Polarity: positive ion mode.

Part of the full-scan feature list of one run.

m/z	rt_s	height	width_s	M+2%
141.961	585	4.1e1	8	-
186.959	586	4.5e1	8	-
114.972	587	1.2e1	4	-
186.964	588	4.5e1	9	-
183.084	588	3.0e1	8	-
101.072	588	9.1e0	7	-
128.958	588	3.8e1	9	-
111.981	589	1.6e1	6	-
184.988	590	1.9e1	15	-
113.017	590	1.1e1	4	-
139.991	590	2.5e1	5	-
112.973	591	1.1e1	4	-
141.966	591	4.9e1	6	-
130.971	591	4.6e1	3	-
115.970	591	1.7e1	10	-
111.521	592	2.1e1	18	-
145.940	593	1.4e1	4	-
303.885	593	8.1e0	4	-
115.966	594	1.9e1	6	-
110.521	594	7.1e0	5	-
186.960	595	4.8e1	10	-
130.011	595	1.0e1	6	-
154.991	595	2.0e1	7	-
143.961	595	1.5e1	7	-
503.274	595	6.1e0	3	-
141.961	596	4.4e1	8	-
130.969	596	3.9e1	18	-
415.218	596	3.4e1	7	-
112.962	596	7.1e0	5	-
114.972	597	1.8e1	5	-
158.003	597	1.8e1	10	-
169.981	597	1.8e1	8	-
460.284	598	2.5e1	3	-
159.972	598	1.2e1	5	-
144.985	599	6.3e0	7	-
143.965	599	1.4e1	3	-
113.014	600	8.1e0	4	-
115.970	600	2.2e1	3	-
446.261	600	1.9e1	9	-
139.989	601	2.3e1	7	-
112.523	602	8.7e0	3	-
102.012	602	8.1e0	4	-
111.525	603	1.8e1	5	-
100.012	603	9.1e0	6	-
128.953	603	4.7e1	13	-
293.220	604	1.1e1	4	-
199.992	604	8.1e0	4	-
415.215	605	2.7e1	7	-
143.960	605	1.4e1	4	-
141.963	605	4.6e1	39	-
111.985	605	1.7e1	8	-
186.964	606	4.6e1	11	-
171.999	606	1.1e1	8	-
139.995	607	2.3e1	5	-
415.223	607	2.2e1	4	-
114.971	607	6.1e0	6	-
186.960	608	4.1e1	5	-
113.017	608	1.4e1	8	-
111.525	609	1.6e1	6	-
130.015	609	8.1e0	8	-
733.311	610	1.7e1	5	-
367.654	610	2.2e1	5	-
701.360	610	2.2e1	6	-
158.005	610	1.8e1	16	-
461.277	610	1.1e1	4	-
573.249	610	9.1e0	9	-
297.251	610	7.1e0	4	-
366.151	611	4.5e1	14	-
571.265	611	1.5e1	4	-
336.278	611	1.2e1	4	-
112.518	611	1.2e1	5	-
535.248	611	6.1e0	4	-
368.155	611	3.2e1	6	-
705.840	611	2.2e1	4	-
156.989	611	9.4e0	4	-
365.651	611	8.1e0	3	-
130.012	611	7.1e0	2	-
677.375	612	3.5e1	4	-
368.652	612	1.8e1	6	-
112.963	612	1.6e1	13	-
707.330	613	9.1e0	4	-
154.994	613	1.4e1	5	-
262.221	613	1.2e1	4	-
117.961	614	1.3e1	5	-
733.294	614	1.7e1	8	-
499.352	614	7.1e0	3	-
100.510	615	2.6e1	70	-
159.971	615	1.1e1	6	-
112.521	615	9.1e0	6	-
446.257	616	1.2e1	5	-
111.982	616	1.6e1	3	-
346.293	616	1.3e1	4	-
285.130	616	9.1e0	3	-
153.983	616	8.5e0	4	-
143.966	617	1.9e1	11	-
571.254	617	1.5e1	4	-
243.892	617	6.1e0	7	-
156.973	617	9.1e0	6	-
135.124	617	9.1e0	4	-
702.330	617	8.1e0	3	-
